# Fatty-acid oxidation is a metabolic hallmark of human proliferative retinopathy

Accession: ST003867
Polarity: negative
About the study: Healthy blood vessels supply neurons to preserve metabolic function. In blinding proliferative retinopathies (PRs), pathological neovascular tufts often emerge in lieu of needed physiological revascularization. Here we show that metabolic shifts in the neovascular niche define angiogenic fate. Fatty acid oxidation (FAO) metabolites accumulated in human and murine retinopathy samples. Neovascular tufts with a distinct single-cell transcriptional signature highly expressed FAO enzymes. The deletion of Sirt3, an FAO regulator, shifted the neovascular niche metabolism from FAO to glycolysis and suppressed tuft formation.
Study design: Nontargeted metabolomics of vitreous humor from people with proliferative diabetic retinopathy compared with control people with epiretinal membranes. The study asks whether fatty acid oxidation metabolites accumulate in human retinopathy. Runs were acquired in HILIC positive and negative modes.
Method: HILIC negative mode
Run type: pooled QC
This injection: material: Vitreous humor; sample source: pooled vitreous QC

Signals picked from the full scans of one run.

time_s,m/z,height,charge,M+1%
280,207.070,2.0e7,-,-
280,285.101,3.4e6,-,-
280,94.981,2.1e6,-,-
284,89.024,3.9e6,-,-
284,175.043,5.0e7,1,7
284,193.054,1.1e7,-,-
284,145.014,5.4e6,1,8
284,176.043,2.5e6,1,17
284,271.085,2.4e6,-,-
285,87.009,1.7e6,-,-
286,89.024,4.7e6,-,-
286,154.947,2.3e6,-,-
286,94.981,3.1e6,-,-
287,98.972,4.8e6,-,-
287,174.954,4.5e6,-,-
287,94.981,3.1e6,-,-
287,96.976,6.4e6,-,-
287,99.006,3.3e6,-,-
287,176.949,1.9e6,-,-
288,87.009,4.2e6,-,-
288,89.024,4.2e6,-,-
288,173.009,3.1e6,1,7
288,177.029,2.9e6,-,-
291,142.020,5.3e6,1,2
291,99.007,1.9e6,-,-
291,89.024,2.8e6,-,-
292,175.018,2.5e6,-,-
293,87.009,5.8e6,-,-
293,190.036,2.0e6,-,-
294,142.020,5.0e6,-,-
294,177.029,5.0e6,-,-
294,89.024,3.1e6,-,-
295,175.025,4.1e8,1,7
295,115.004,2.7e7,1,5
295,87.009,6.5e6,1,4
295,94.981,2.3e6,-,-
295,257.028,2.8e6,1,10
296,177.029,4.6e6,-,-
297,89.024,3.0e6,-,-
298,87.009,4.8e6,-,-
298,89.024,3.1e6,-,-
299,89.024,3.6e6,-,-
301,94.981,2.6e6,-,-
301,511.328,2.3e6,1,26
302,87.009,2.6e6,-,-
303,89.024,3.8e6,-,-
303,94.981,3.1e6,-,-
303,87.009,2.7e6,-,-
304,142.021,4.3e6,-,-
304,175.043,5.1e7,1,6
304,186.974,6.5e6,-,-
304,176.043,2.6e6,-,-
305,193.054,1.1e7,1,7
305,96.976,2.1e6,-,-
305,271.085,2.1e6,1,9
305,89.024,4.1e6,-,-
306,87.009,2.9e6,-,-
306,142.020,3.9e6,-,-
307,96.976,2.6e6,-,-
307,115.004,2.7e6,-,-
307,87.009,2.9e6,-,-
309,175.043,4.5e7,-,-
309,89.024,4.0e6,-,-
309,142.020,3.7e6,-,-
309,94.981,3.5e6,-,-
311,98.972,1.7e6,-,-
312,173.009,8.7e6,-,-
312,89.024,3.9e6,-,-
314,98.972,2.6e6,-,-
314,89.024,3.8e6,-,-
314,98.972,2.5e6,-,-
315,174.954,5.4e6,-,-
315,96.976,5.1e6,-,-
317,89.024,3.8e6,-,-
317,168.025,2.2e6,-,-
318,167.021,3.9e7,-,-
321,89.024,3.6e6,-,-
322,142.020,3.0e6,-,-
322,96.976,3.0e6,-,-
325,175.043,3.8e7,-,-
325,96.976,2.6e6,-,-
327,142.020,2.9e6,-,-
329,96.976,2.2e6,-,-
330,87.009,4.6e6,-,-
330,96.976,2.2e6,-,-
333,96.976,1.8e6,-,-
333,142.020,2.6e6,-,-
335,94.981,5.1e6,-,-
335,96.976,1.8e6,-,-
337,142.020,2.3e6,-,-
337,96.976,1.7e6,-,-
341,87.009,4.7e6,-,-
342,175.043,3.3e7,-,-
342,89.024,3.2e6,-,-
342,142.020,2.3e6,-,-
342,156.991,3.3e6,1,5
345,142.020,2.2e6,-,-
350,89.024,2.9e6,-,-
351,142.020,2.0e6,-,-
352,94.981,5.5e6,-,-
357,89.024,2.7e6,-,-
360,89.024,2.7e6,-,-
362,89.024,2.5e6,-,-
363,89.024,2.5e6,-,-
365,175.043,3.0e7,-,-
365,89.024,2.5e6,-,-
368,89.024,2.5e6,-,-
371,89.024,2.5e6,-,-
371,87.009,2.2e6,-,-
372,89.024,2.6e6,-,-
373,89.024,2.3e6,-,-
374,87.009,2.2e6,-,-
374,89.024,2.4e6,-,-
375,175.043,2.9e7,-,-
376,89.024,2.4e6,-,-
376,87.009,1.8e6,-,-
378,89.024,2.1e6,-,-
379,89.024,2.2e6,-,-
379,94.981,6.0e6,-,-
380,89.024,2.2e6,-,-
382,89.024,2.2e6,-,-
384,89.024,2.1e6,-,-
385,89.024,2.1e6,-,-
390,89.024,2.3e6,-,-
392,94.981,6.0e6,-,-
397,89.024,1.9e6,-,-
401,94.981,6.1e6,-,-
403,175.043,2.8e7,-,-
404,89.024,2.0e6,-,-
405,155.002,2.0e6,1,3
409,155.002,2.1e6,-,-
411,89.024,1.9e6,-,-
412,175.043,2.6e7,-,-
417,175.043,2.8e7,-,-
418,76.970,1.7e6,-,-
419,155.002,2.1e6,-,-
420,155.002,2.1e6,-,-
420,89.024,1.8e6,-,-
424,89.024,1.7e6,-,-
425,155.002,2.0e6,-,-
425,175.043,2.7e7,-,-
427,174.041,1.5e7,-,-
428,175.043,2.6e7,-,-
428,94.981,7.2e6,-,-
428,155.002,2.1e6,-,-
428,76.970,1.8e6,-,-
428,89.024,1.8e6,1,4
428,161.046,3.6e6,1,6
430,131.035,1.8e6,-,-
432,155.002,2.3e6,-,-
433,131.035,2.9e6,1,6
435,155.002,2.2e6,-,-
436,73.029,2.8e6,1,4
437,117.019,3.3e7,1,4
439,155.002,2.2e6,-,-
440,76.970,1.7e6,-,-
440,175.043,2.5e7,-,-
441,115.004,4.5e6,1,5
441,133.014,2.1e7,1,5
441,89.024,1.7e6,-,-
443,147.030,7.6e6,1,6
445,175.043,2.6e7,-,-
445,155.002,2.3e6,-,-
446,173.009,2.6e6,-,-
446,115.004,1.7e6,-,-
446,89.024,1.6e6,-,-
446,117.019,1.7e6,-,-
449,76.970,1.8e6,-,-
451,76.970,1.9e6,-,-
452,117.019,1.8e6,1,5
452,103.004,2.3e6,1,4
453,87.045,3.0e6,1,4
453,117.019,1.9e6,-,-
454,94.981,8.1e6,-,-
454,76.970,1.9e6,-,-
457,155.002,2.3e6,-,-
457,94.981,7.9e6,-,-
457,76.970,1.9e6,-,-
459,155.002,2.3e6,-,-
459,165.041,2.3e6,-,-
461,94.981,7.9e6,-,-
462,76.970,1.8e6,-,-
463,155.002,2.4e6,-,-
464,94.981,8.0e6,-,-
467,76.970,2.0e6,-,-
468,96.960,8.9e6,-,-
469,96.960,1.7e7,-,-
469,76.970,2.1e6,-,-
470,171.066,1.8e6,1,10
471,96.960,2.0e7,1,0
471,173.009,2.7e6,-,-
471,88.988,2.5e6,1,2
471,76.970,2.0e6,-,-
472,155.002,2.2e6,-,-
472,94.981,8.7e6,-,-
477,175.043,2.6e7,-,-
480,76.970,2.1e6,-,-
484,94.981,8.7e6,-,-
484,76.970,2.0e6,-,-
486,155.002,2.5e6,-,-
489,94.981,8.7e6,-,-
489,253.021,1.9e6,-,-
492,76.970,1.9e6,-,-
494,76.970,1.9e6,-,-
495,165.019,6.0e6,1,10
495,121.030,2.9e6,1,9
496,76.970,2.0e6,-,-
498,94.981,8.8e6,-,-
506,76.970,1.9e6,-,-
510,76.970,1.9e6,-,-
515,96.970,1.8e6,-,-
516,96.970,2.2e6,-,-
518,94.981,9.4e6,-,-
518,76.970,2.1e6,-,-
519,175.043,2.3e7,-,-
520,76.970,2.2e6,-,-
523,76.970,2.1e6,-,-
523,94.981,9.1e6,-,-
524,76.970,2.0e6,-,-
527,76.970,1.9e6,-,-
532,175.043,2.3e7,-,-
532,94.981,9.1e6,-,-
533,76.970,2.1e6,-,-
538,94.981,8.5e6,-,-
538,76.970,1.8e6,-,-
541,194.906,2.6e6,-,-
541,116.929,2.2e6,-,-
543,76.970,2.0e6,-,-
546,76.970,1.9e6,-,-
548,76.970,1.9e6,-,-
550,94.981,9.8e6,-,-
550,76.970,2.1e6,-,-
551,175.043,2.1e7,-,-
554,173.958,5.2e6,-,-
555,76.970,2.0e6,-,-
557,94.981,9.3e6,-,-
557,76.970,2.0e6,-,-
562,175.043,2.1e7,-,-
562,154.947,8.5e6,-,-
562,76.970,2.0e6,-,-
563,172.958,5.3e7,-,-
563,232.925,1.0e7,-,-
563,173.958,5.4e6,-,-
563,155.002,3.2e6,-,-
563,232.979,2.2e6,-,-
565,292.892,1.8e6,-,-
565,76.970,1.8e6,-,-
567,85.029,2.1e6,-,-
569,191.011,4.2e6,-,-
569,85.029,3.2e6,-,-
569,87.009,8.0e6,-,-
570,217.003,6.3e6,-,-
571,94.981,5.3e6,-,-
571,141.017,5.0e6,-,-
571,191.020,6.0e8,1,7
571,111.009,6.4e7,1,5
571,173.009,1.1e7,-,-
571,87.009,8.7e6,-,-
571,129.019,7.1e6,-,-
573,191.029,3.8e6,1,6
573,85.029,3.0e6,-,-
574,94.981,5.0e6,-,-
575,112.012,2.9e6,-,-
576,94.981,4.3e6,-,-
576,154.947,1.7e6,-,-
577,191.031,2.9e6,-,-
577,85.029,2.8e6,-,-
577,87.009,7.4e6,-,-
577,141.017,4.8e6,-,-
578,94.981,6.7e6,-,-
578,191.013,3.1e6,1,6
580,85.029,2.1e6,-,-
582,173.958,3.8e6,-,-
583,173.958,4.5e6,-,-
583,141.017,5.6e6,-,-
584,94.981,8.6e6,-,-
584,76.970,1.9e6,-,-
586,155.002,3.3e6,-,-
590,94.981,8.5e6,-,-
594,76.970,1.9e6,-,-
595,111.009,1.8e6,-,-
595,85.029,3.3e6,-,-
596,173.009,1.0e7,1,7
596,85.029,3.8e6,-,-
596,111.009,2.2e6,-,-
597,129.019,8.9e6,1,6
598,111.009,2.1e6,-,-
599,94.981,8.6e6,-,-
600,175.043,1.7e7,-,-
600,193.054,3.8e6,-,-
600,85.029,1.9e6,-,-
600,76.970,1.8e6,-,-
600,94.981,8.9e6,-,-
604,76.970,1.8e6,-,-
607,310.036,2.9e6,1,17
607,76.970,1.9e6,-,-
611,76.970,1.9e6,-,-
615,154.947,9.4e6,-,-
617,94.981,1.0e7,-,-
617,76.970,1.9e6,-,-
618,76.970,1.8e6,-,-
620,76.970,1.9e6,-,-
621,76.970,1.9e6,-,-
625,94.981,9.6e6,-,-
626,94.981,1.0e7,-,-
626,76.970,1.9e6,-,-
628,94.981,9.3e6,-,-
631,76.970,1.8e6,-,-
631,94.981,8.5e6,-,-
634,94.981,8.9e6,-,-
634,76.970,1.8e6,-,-
641,94.981,9.1e6,-,-
641,76.970,1.9e6,-,-
645,94.981,9.4e6,-,-
647,94.981,8.9e6,-,-
647,343.046,3.1e6,1,18
650,94.981,8.9e6,-,-
650,174.955,4.5e6,-,-
652,94.981,8.5e6,-,-
653,76.970,1.8e6,-,-
654,94.981,9.7e6,1,0
654,76.970,1.9e6,-,-
656,76.970,1.7e6,-,-
658,76.970,1.8e6,-,-
660,76.970,1.7e6,-,-
666,76.970,1.7e6,-,-
670,76.970,1.8e6,-,-
670,141.017,3.4e6,-,-
670,94.981,9.4e6,-,-
672,76.970,1.7e6,-,-
675,76.970,1.7e6,-,-
675,94.981,9.4e6,-,-
680,172.958,6.2e7,1,0
680,94.981,9.7e6,-,-
680,173.958,6.6e6,-,-
681,76.970,2.0e6,-,-
687,76.970,1.8e6,-,-
687,94.981,8.9e6,-,-
690,76.970,1.7e6,-,-
693,94.981,7.3e6,1,0
694,172.958,5.8e7,-,-
694,232.925,1.7e7,-,-
694,141.017,3.0e6,-,-
694,233.924,2.5e6,-,-
695,292.892,6.0e6,-,-
695,234.922,1.7e6,-,-
699,94.981,7.5e6,-,-
699,310.902,5.6e6,-,-
708,141.017,2.7e6,-,-
710,94.981,7.7e6,-,-
714,94.981,6.6e6,-,-
717,141.017,2.7e6,-,-
718,419.089,2.0e6,-,-
724,370.869,2.9e6,-,-
727,94.981,8.8e6,-,-
730,94.981,7.8e6,-,-
732,141.017,2.4e6,-,-
735,94.981,8.2e6,-,-
735,141.017,2.4e6,-,-
739,94.981,7.9e6,-,-
740,141.017,2.3e6,-,-
742,141.017,2.4e6,-,-
747,419.089,1.9e6,-,-
747,141.017,2.3e6,-,-
752,141.017,2.3e6,-,-
756,141.017,2.2e6,-,-
760,141.017,2.2e6,-,-
763,141.017,2.1e6,-,-
763,120.022,1.7e6,-,-
764,141.017,2.1e6,-,-
766,94.981,7.4e6,-,-
770,142.017,1.1e7,-,-
770,164.012,9.3e6,2,17
770,329.031,4.6e6,1,18
771,120.022,1.9e7,1,1
771,196.053,1.9e6,1,15
771,120.523,2.9e6,-,-
772,141.017,2.3e6,-,-
772,142.518,1.8e6,-,-
773,94.981,7.3e6,-,-
775,141.017,2.1e6,-,-
776,141.017,2.1e6,1,4
778,141.017,2.1e6,-,-
779,141.017,2.1e6,-,-
781,94.981,7.8e6,-,-
781,141.017,2.2e6,-,-
781,175.043,8.2e6,-,-
782,94.981,7.6e6,-,-
782,141.017,2.1e6,-,-
784,141.017,2.1e6,-,-
788,141.017,2.2e6,-,-
791,141.017,2.0e6,-,-
791,94.981,7.8e6,-,-
795,94.981,7.2e6,-,-
795,141.017,2.1e6,-,-
795,94.981,7.6e6,-,-
796,155.002,5.5e7,1,2
796,232.979,1.5e7,-,-
796,119.035,5.5e6,-,-
796,141.017,3.7e6,1,4
